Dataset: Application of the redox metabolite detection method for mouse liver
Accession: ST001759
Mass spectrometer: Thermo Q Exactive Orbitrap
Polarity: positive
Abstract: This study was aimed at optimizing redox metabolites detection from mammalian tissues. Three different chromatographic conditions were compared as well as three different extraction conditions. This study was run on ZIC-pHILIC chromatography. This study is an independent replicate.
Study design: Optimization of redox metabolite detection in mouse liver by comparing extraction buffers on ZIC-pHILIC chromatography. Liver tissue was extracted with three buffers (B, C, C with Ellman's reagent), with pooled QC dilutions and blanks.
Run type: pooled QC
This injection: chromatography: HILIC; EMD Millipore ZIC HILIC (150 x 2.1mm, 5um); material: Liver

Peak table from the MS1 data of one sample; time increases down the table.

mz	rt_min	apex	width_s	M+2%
464.144	9.80	2.5e4	43	-
116.071	9.80	2.5e4	34	-
151.075	9.80	2.1e4	23	-
550.217	9.80	2.1e4	17	-
535.264	9.80	2.1e4	11	-
262.013	9.80	1.9e4	8	-
178.009	9.83	4.7e4	14	-
306.075	9.83	3.7e4	14	-
281.057	9.83	3.6e4	12	-
268.029	9.83	3.3e4	14	-
586.980	9.83	2.4e4	8	-
265.080	9.83	2.3e4	9	-
200.201	9.83	2.1e4	38	-
275.258	9.83	1.4e4	24	-
134.045	9.85	6.7e4	14	-
184.067	9.85	4.6e4	8	-
222.029	9.85	3.3e4	12	-
178.152	9.85	3.0e4	51	-
297.058	9.85	2.4e4	62	-
246.156	9.85	2.2e4	9	-
156.991	9.85	2.1e4	32	-
146.081	9.85	2.0e4	20	-
159.157	9.85	2.0e4	11	-
187.133	9.85	1.9e4	26	-
185.092	9.85	1.7e4	9	-
279.180	9.85	1.7e4	13	-
250.093	9.88	6.3e4	16	-
298.096	9.88	5.9e4	21	-
400.050	9.88	4.8e4	12	-
185.070	9.88	3.5e4	11	-
100.024	9.88	3.0e4	44	-
125.000	9.88	2.9e4	6	-
460.269	9.88	2.7e4	50	-
239.128	9.88	2.2e4	29	-
278.946	9.88	2.2e4	11	-
308.279	9.88	2.1e4	20	-
193.159	9.88	1.9e4	12	-
333.140	9.90	6.1e4	9	-
293.021	9.90	4.9e4	16	-
140.011	9.90	4.9e4	13	-
